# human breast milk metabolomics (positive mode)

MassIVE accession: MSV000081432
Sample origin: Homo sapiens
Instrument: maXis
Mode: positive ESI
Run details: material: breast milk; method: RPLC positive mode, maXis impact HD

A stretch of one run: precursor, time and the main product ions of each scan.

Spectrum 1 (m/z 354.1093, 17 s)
           n          m/z    INTENSITY
======================================
           1       97.029           36
           2      143.018           33
           3      155.018           19
           4      157.035           20
           5      161.029           23
           6      167.020           19
           7      169.037           21
           8      173.032           23
           9      183.052           33
          10      185.029           37
          11      187.044           42
          12      197.031           19
          13      203.040           47
          14      215.040           18
          15      221.048           21
          16      245.051          100
          17      246.055           29
          18      247.050           18
          19      263.059           65
          20      264.066           22
          21      265.062           22
          22      305.072           22

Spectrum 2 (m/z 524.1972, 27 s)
           n          m/z    INTENSITY
======================================
           1       91.055            3
           2       95.049            3
           3      119.050           10
           4      123.044           16
           5      124.047            3
           6      136.076           82
           7      137.079           11
           8      147.044           17
           9      148.048            2
          10      163.059            2
          11      165.055           97
          12      166.058           13
          13      180.052            3
          14      182.082          100
          15      183.085           13

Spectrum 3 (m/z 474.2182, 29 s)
           n          m/z    INTENSITY
======================================
           1       85.028            8
           2       86.097           23
           3       87.031            3
           4       87.100            5
           5       91.040            6
           6       97.030            4
           7       98.037            3
           8      127.055            4
           9      132.102          100
          10      133.106            5
          11      134.048            3
          12      136.065            3
          13      145.051           11
          14      163.060           15
          15      171.115            3
          16      212.998            3
          17      219.985            3
          18      243.081            3
          19      258.971            3
          20      276.998            3
          21      279.031            3
          22      329.400            3

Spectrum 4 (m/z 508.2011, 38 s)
           n          m/z    INTENSITY
======================================
           1       79.057            3
           2       93.073            3
           3      103.055            5
           4      120.057            4
           5      120.081          100
           6      121.086           19
           7      121.950            4
           8      127.040            6
           9      131.050            7
          10      132.053            3
          11      145.050            5
          12      147.060            4
          13      149.060            6
          14      163.061            6
          15      166.087           75
          16      167.089           21
          17      168.094            5
          18      261.033            3
          19      271.984            3
          20      277.010            4
          21      347.086            3
          22      365.106            3

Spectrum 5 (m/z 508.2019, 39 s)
           n          m/z    INTENSITY
======================================
           1       85.032            3
           2       89.969            3
           3      102.049            3
           4      103.055            6
           5      104.058            3
           6      108.053            3
           7      111.047            3
           8      111.856            3
           9      112.037            3
          10      120.081          100
          11      121.083           22
          12      131.050            9
          13      145.050            3
          14      149.061            6
          15      163.060            7
          16      166.087           94
          17      167.092           11
          18      167.139            3
          19      168.094            3
          20      176.018            3
          21      229.982            3
          22      365.106            8

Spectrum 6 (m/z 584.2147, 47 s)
           n          m/z    INTENSITY
======================================
           1      140.954            6
           2      143.026            6
           3      155.041            6
           4      174.909           10
           5      195.121            6
           6      226.914            6
           7      242.099            8
           8      261.099            6
           9      271.070            7
          10      309.929            6
          11      320.980            7
          12      321.054            8
          13      329.032            8
          14      345.957            7
          15      363.085            6
          16      365.105          100
          17      366.109           21
          18      367.103           12
          19      379.011            6
          20      382.716            7
          21      442.844            7
          22      468.092            6

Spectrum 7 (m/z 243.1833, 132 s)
           n          m/z    INTENSITY
======================================
           1       51.969            6
           2       80.061            5
           3       81.069           27
           4       84.083           20
           5       85.029            6
           6       85.064            9
           7       95.088            8
           8       95.105            6
           9       98.960            4
          10      100.112            4
          11      102.033            5
          12      102.091          100
          13      103.093           10
          14      104.089            5
          15      108.096            5
          16      122.950            5
          17      123.116           30
          18      123.141            5
          19      128.107            4
          20      145.076            5
          21      168.925            5
          22      184.170           10

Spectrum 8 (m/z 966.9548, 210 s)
           n          m/z    INTENSITY
======================================
           1       86.096           29
           2      185.092           34
           3      187.144           31
           4      213.087          100
           5      215.140           45
           6      217.079           31
           7      231.097           63
           8      243.133           78
           9      280.167           28
          10      308.162           46
          11      310.176           28
          12      326.171           80
          13      344.179           48
          14      345.180           28
          15      413.202           33
          16      455.215           30
          17      473.221           46
          18      540.268           38
          19      541.271           28
          20      560.260           49
          21      655.330           57
          22      966.957           36

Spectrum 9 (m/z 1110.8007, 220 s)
           n          m/z    INTENSITY
======================================
           1       86.095            7
           2      138.052            7
           3      167.124            7
           4      183.151           19
           5      191.120            8
           6      197.076            7
           7      211.144           21
           8      211.170            7
           9      219.116            8
          10      242.087            7
          11      252.124            8
          12      268.169           10
          13      284.169           10
          14      286.176          100
          15      287.177            9
          16      338.091           10
          17      385.240            8
          18      505.278           10
          19      798.347            7
          20      927.923            7
          21      981.221            8
          22     1039.767            7

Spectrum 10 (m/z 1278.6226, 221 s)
           n          m/z    INTENSITY
======================================
           1      171.112           20
           2      204.087           24
           3      244.130           19
           4      286.176           40
           5      287.179           40
           6      365.102           24
           7      800.893           19
           8      831.714           22
           9      858.411           44
          10      858.886           33
          11      859.411           32
          12      859.529           21
          13      984.169           22
          14     1020.448           19
          15     1043.473           21
          16     1079.463           19
          17     1103.380           20
          18     1114.740           23
          19     1240.044           21
          20     1258.341           20
          21     1275.362           18
          22     1278.628          100

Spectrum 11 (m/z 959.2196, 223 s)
           n          m/z    INTENSITY
======================================
           1       86.095            6
           2      143.119            7
           3      171.112            6
           4      183.150           44
           5      184.152            8
           6      189.123            6
           7      190.129            3
           8      211.145           32
           9      212.145            3
          10      284.167            3
          11      286.176          100
          12      287.178           17
          13      288.188            3
          14      302.172            3
          15      315.127            3
          16      385.243            5
          17      673.317            3
          18      680.334            3
          19      787.875            3
          20      858.396            3
          21      858.915            4
          22      859.417            3

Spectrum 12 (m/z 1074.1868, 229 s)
           n          m/z    INTENSITY
======================================
           1       86.055            3
           2       86.096            7
           3      138.056            8
           4      183.151           28
           5      184.150            4
           6      186.077            5
           7      189.123            8
           8      204.089            3
           9      211.144           23
          10      212.144            5
          11      242.725            3
          12      244.090            6
          13      260.092            4
          14      286.176          100
          15      287.181           13
          16      302.172            3
          17      385.249            4
          18      386.245            3
          19      686.408            3
          20      845.714            4
          21      846.375            3
          22      987.440            3

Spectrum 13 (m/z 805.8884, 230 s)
           n          m/z    INTENSITY
======================================
           1      102.059           15
           2      108.055           16
           3      133.061           22
           4      145.062           13
           5      165.042           13
           6      183.150           39
           7      184.073           14
           8      185.099           13
           9      192.032           14
          10      199.068           13
          11      211.145           26
          12      225.116           14
          13      226.128           12
          14      244.093           20
          15      286.176          100
          16      357.203           13
          17      370.198           13
          18      463.242           23
          19      543.222           15
          20      649.277           14
          21      668.827           13
          22      775.463           13

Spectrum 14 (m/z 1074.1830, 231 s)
           n          m/z    INTENSITY
======================================
           1       86.097            7
           2      102.057            6
           3      132.078            6
           4      133.058            6
           5      138.054           19
           6      183.147           21
           7      183.189            7
           8      186.081            6
           9      189.120            7
          10      204.090           27
          11      211.144           19
          12      244.091            8
          13      260.124            6
          14      286.175          100
          15      306.075            6
          16      350.134            6
          17      692.794            8
          18      771.958            6
          19      849.333            6
          20      855.938            6
          21      896.364            7
          22      902.433            7

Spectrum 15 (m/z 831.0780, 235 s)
           n          m/z    INTENSITY
======================================
           1      183.149           84
           2      185.057           15
           3      189.125           17
           4      211.145           38
           5      215.101           16
           6      248.074           15
           7      252.133           14
           8      284.162           16
           9      286.176          100
          10      287.178           60
          11      380.115           13
          12      385.155           15
          13      385.240           16
          14      534.252           13
          15      538.732           13
          16      563.194           19
          17      578.339           19
          18      647.879           14
          19      761.323           16
          20      765.850           13
          21      820.339           16
          22      825.460           14

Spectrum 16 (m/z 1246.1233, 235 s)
           n          m/z    INTENSITY
======================================
           1      126.055           20
           2      138.057           29
           3      157.008           14
           4      183.148           19
           5      189.125           12
           6      204.087           25
           7      211.145           21
           8      212.146           15
           9      286.177          100
          10      287.179           25
          11      302.175           13
          12      366.139           17
          13      385.235           16
          14      386.254           18
          15      429.189           13
          16      450.343           13
          17      834.267           12
          18      903.412           20
          19      957.505           21
          20     1085.500           17
          21     1085.552           18
          22     1103.032           19

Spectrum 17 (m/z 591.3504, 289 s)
           n          m/z    INTENSITY
======================================
           1       91.052            3
           2      105.071            4
           3      117.071            9
           4      168.871            2
           5      178.082            4
           6      191.087            4
           7      192.089            2
           8      193.104            2
           9      205.102            3
          10      207.125            4
          11      218.112            2
          12      233.132           16
          13      234.135            3
          14      278.191          100
          15      279.196           20
          16      280.195            3
          17      542.111            2

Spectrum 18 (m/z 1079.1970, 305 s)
           n          m/z    INTENSITY
======================================
           1       84.044           23
           2      181.105           21
           3      183.152           22
           4      197.132           18
           5      204.085           28
           6      226.119          100
           7      228.134           17
           8      257.123           27
           9      280.163           26
          10      310.213           21
          11      323.174           33
          12      325.179           17
          13      327.165           23
          14      341.116           17
          15      354.177           23
          16      396.222           26
          17      452.289           19
          18      487.265           25
          19      598.297           24
          20      624.367           17
          21      663.384           21
          22      922.474           18

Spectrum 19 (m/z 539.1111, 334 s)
           n          m/z    INTENSITY
======================================
           1      145.999           11
           2      224.114           11
           3      244.935           10
           4      250.154           10
           5      281.124           10
           6      293.032           10
           7      326.930           10
           8      329.050           13
           9      341.847           11
          10      357.161           12
          11      378.079           10
          12      382.222           11
          13      420.095           10
          14      422.099           10
          15      450.090           13
          16      453.117           12
          17      473.103           10
          18      480.101           16
          19      481.112           10
          20      508.899           11
          21      531.132           10
          22      539.108          100

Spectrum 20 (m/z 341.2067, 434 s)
           n          m/z    INTENSITY
======================================
           1      100.958            8
           2      104.941            8
           3      116.970            8
           4      117.976            7
           5      118.966           21
           6      128.966            6
           7      131.002           11
           8      142.997           11
           9      145.011            7
          10      148.967           11
          11      165.031            7
          12      172.994            8
          13      174.990           12
          14      176.988           15
          15      185.010            7
          16      189.011           10
          17      214.024            7
          18      227.052            8
          19      257.139            9
          20      266.187            6
          21      275.157           12
          22      341.207          100

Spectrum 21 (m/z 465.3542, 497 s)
           n          m/z    INTENSITY
======================================
           1       87.042            9
           2      114.958           11
           3      137.959           10
           4      144.096           11
           5      164.926           13
           6      167.034           13
           7      167.086           15
           8      171.138           18
           9      218.796            9
          10      218.963           11
          11      219.066            9
          12      226.074            9
          13      235.129           13
          14      248.080           12
          15      276.100           10
          16      338.149           10
          17      342.755           10
          18      346.120           10
          19      393.753           10
          20      427.785           10
          21      457.436           10
          22      465.356          100

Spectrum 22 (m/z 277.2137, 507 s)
           n          m/z    INTENSITY
======================================
           1      115.964           11
           2      121.023           14
           3      124.082           12
           4      129.076            8
           5      142.963           10
           6      149.023          100
           7      153.097           11
           8      167.029            9
           9      174.072           12
          10      179.086           23
          11      189.072            7
          12      191.089           10
          13      192.090           18
          14      201.049           10
          15      201.168            7
          16      204.092            7
          17      205.101           10
          18      208.141           11
          19      219.057           12
          20      226.969            8
          21      227.910           14
          22      233.137            8

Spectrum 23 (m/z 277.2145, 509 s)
           n          m/z    INTENSITY
======================================
           1       61.999           11
           2       92.044           11
           3      105.045            9
           4      109.099           10
           5      116.962           12
           6      117.067           17
           7      121.028           26
           8      129.100            9
           9      143.117           11
          10      149.023          100
          11      150.029           18
          12      153.937           12
          13      173.056           10
          14      175.075           11
          15      180.119           10
          16      191.087           10
          17      192.060           15
          18      203.083           10
          19      205.103           13
          20      213.059           10
          21      219.111           10
          22      243.869           11

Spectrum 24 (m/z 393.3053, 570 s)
           n          m/z    INTENSITY
======================================
           1      107.086            8
           2      124.086            7
           3      139.075            8
           4      139.984            9
           5      149.026          100
           6      149.064            8
           7      150.032           13
           8      151.039            8
           9      157.021            7
          10      161.095            8
          11      164.083            8
          12      191.142            8
          13      200.865            7
          14      206.074            8
          15      226.957            8
          16      252.252           10
          17      271.269            7
          18      304.907            8
          19      317.173            7
          20      331.181            9
          21      391.313            8
          22      393.305           45

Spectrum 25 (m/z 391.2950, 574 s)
           n          m/z    INTENSITY
======================================
           1       90.977           10
           2       98.968            9
           3      101.062           11
           4      109.103           10
           5      121.109           11
           6      134.102            9
           7      135.121            8
           8      149.027          100
           9      150.029           13
          10      151.029            8
          11      184.895           12
          12      191.076            7
          13      216.148            7
          14      228.897            8
          15      230.126            8
          16      233.197            8
          17      247.137            7
          18      253.925            9
          19      254.112            9
          20      284.085           10
          21      345.282            8
          22      377.223            7

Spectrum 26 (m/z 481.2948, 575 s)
           n          m/z    INTENSITY
======================================
           1      101.074           11
           2      122.119           15
           3      148.979           10
           4      172.099           17
           5      184.890           10
           6      193.085           15
           7      201.063           11
           8      211.084            9
           9      213.993           11
          10      217.157            9
          11      219.224           10
          12      227.213           11
          13      232.027           12
          14      233.170           10
          15      254.102           11
          16      283.272           12
          17      343.132           10
          18      343.194           11
          19      405.258           11
          20      406.222           11
          21      479.312           10
          22      481.293          100

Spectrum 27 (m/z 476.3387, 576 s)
           n          m/z    INTENSITY
======================================
           1       91.057            5
           2      109.089            5
           3      135.003            6
           4      147.121            8
           5      153.012            5
           6      161.199            4
           7      176.209            5
           8      181.090            5
           9      187.118            5
          10      235.057           30
          11      236.061            6
          12      261.237            4
          13      291.121           48
          14      292.127           11
          15      343.279            4
          16      347.184          100
          17      347.233            7
          18      348.188           23
          19      403.247           22
          20      404.249            6
          21      459.317            5
          22      473.410            4

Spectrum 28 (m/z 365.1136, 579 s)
           n          m/z    INTENSITY
======================================
           1      123.051           14
           2      137.058           10
           3      157.109           10
           4      158.971           24
           5      159.978           10
           6      161.136           11
           7      162.905           10
           8      162.999            9
           9      174.142           11
          10      184.077           18
          11      184.888           10
          12      193.132            9
          13      206.906           10
          14      220.873            9
          15      221.154           10
          16      223.219           10
          17      233.158           10
          18      266.200           10
          19      307.228           12
          20      335.309           12
          21      363.148           15
          22      365.116          100

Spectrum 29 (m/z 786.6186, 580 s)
           n          m/z    INTENSITY
======================================
           1       87.109            4
           2       95.088            5
           3      115.076            4
           4      124.089            4
           5      125.007            4
           6      157.108            5
           7      165.130            4
           8      175.135            5
           9      179.987            4
          10      184.079          100
          11      185.083           11
          12      214.920            4
          13      263.285            4
          14      273.192            4
          15      285.830            4
          16      387.243            4
          17      460.109            4
          18      566.662            4
          19      603.431            5
          20      603.547           16
          21      604.550            4
          22      786.625           10

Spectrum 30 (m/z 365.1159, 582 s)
           n          m/z    INTENSITY
======================================
           1       95.084           10
           2      114.976           14
           3      125.050           11
           4      127.045           10
           5      135.087           11
           6      153.094           12
           7      161.132           12
           8      163.136           12
           9      171.126           12
          10      184.893           19
          11      185.047           11
          12      190.910           16
          13      192.046           11
          14      249.106           10
          15      249.149           11
          16      260.741            9
          17      274.196           12
          18      289.111            9
          19      304.292           12
          20      305.100           11
          21      349.207           11
          22      365.115          100

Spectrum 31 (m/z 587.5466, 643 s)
           n          m/z    INTENSITY
======================================
           1       80.947            9
           2       89.070           11
           3       90.976            7
           4      140.106            8
           5      148.983            7
           6      158.971           14
           7      162.995            7
           8      201.174            7
           9      213.014            7
          10      215.107            9
          11      216.924           15
          12      247.242            7
          13      257.084            8
          14      259.022            7
          15      302.894            7
          16      313.263            8
          17      341.201            7
          18      359.209            7
          19      365.102            8
          20      474.696            7
          21      517.251            7
          22      587.548          100

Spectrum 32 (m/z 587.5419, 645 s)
           n          m/z    INTENSITY
======================================
           1       90.973            6
           2       99.049            6
           3      123.080            8
           4      147.002            7
           5      148.981            8
           6      153.092            7
           7      162.999            6
           8      186.999            7
           9      237.142            7
          10      245.108            6
          11      254.099           12
          12      261.186            6
          13      301.221            6
          14      310.945            6
          15      312.942            7
          16      365.095            6
          17      385.165            8
          18      477.418            6
          19      516.830            8
          20      558.029            6
          21      585.429            6
          22      587.544          100

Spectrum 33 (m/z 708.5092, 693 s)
           n          m/z    INTENSITY
======================================
           1      133.083            9
           2      165.095           11
           3      247.200           11
           4      267.147            7
           5      439.204           25
           6      440.210           10
           7      471.189            6
           8      495.264           72
           9      496.268           23
          10      496.351            6
          11      551.327           75
          12      551.415            7
          13      552.329           52
          14      553.332           11
          15      607.388           84
          16      607.466            6
          17      608.390           44
          18      609.391           12
          19      663.451          100
          20      664.456           50
          21      665.468            9
          22      706.462           11

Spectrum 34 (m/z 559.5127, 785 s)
           n          m/z    INTENSITY
======================================
           1      125.095            5
           2      173.094            7
           3      178.099            4
           4      182.170            4
           5      231.990            4
           6      264.263            4
           7      267.043            6
           8      271.276            4
           9      312.152            5
          10      351.208            5
          11      365.106            5
          12      391.267            6
          13      421.174            4
          14      445.260            5
          15      457.291            5
          16      509.790            5
          17      513.459            5
          18      515.318            5
          19      515.389            5
          20      557.330            5
          21      557.429            6
          22      559.513          100

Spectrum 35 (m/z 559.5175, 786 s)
           n          m/z    INTENSITY
======================================
           1      101.060            5
           2      121.062            5
           3      123.039           10
           4      157.101            8
           5      175.104            5
           6      183.130            9
           7      189.003            8
           8      277.146            5
           9      289.096            7
          10      373.007            6
          11      373.149            5
          12      388.001            7
          13      418.993            7
          14      473.269            7
          15      473.303            7
          16      500.198           10
          17      513.187            6
          18      515.350            6
          19      556.456            8
          20      557.342            7
          21      557.384            7
          22      559.516          100

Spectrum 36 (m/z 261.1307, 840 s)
           n          m/z    INTENSITY
======================================
           1       77.095            7
           2       88.071            7
           3       90.977           12
           4       94.907            9
           5      109.097            9
           6      115.971           13
           7      122.055            7
           8      128.061            8
           9      132.989            9
          10      133.065            8
          11      136.074           11
          12      147.080            9
          13      165.111            8
          14      179.107            9
          15      179.141           10
          16      183.093            8
          17      210.113            7
          18      221.101            8
          19      234.094            8
          20      234.183            9
          21      259.154            7
          22      261.131          100

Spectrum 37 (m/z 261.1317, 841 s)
           n          m/z    INTENSITY
======================================
           1       82.066           10
           2       93.067            9
           3      119.087            8
           4      121.100            8
           5      128.141            9
           6      145.094            7
           7      147.081            8
           8      149.063           10
           9      151.068            8
          10      156.079           11
          11      161.095           12
          12      164.109           14
          13      183.091           10
          14      188.139            8
          15      189.095           11
          16      190.980            8
          17      201.096            8
          18      207.123           11
          19      220.143            8
          20      259.113            8
          21      259.159           10
          22      261.132          100
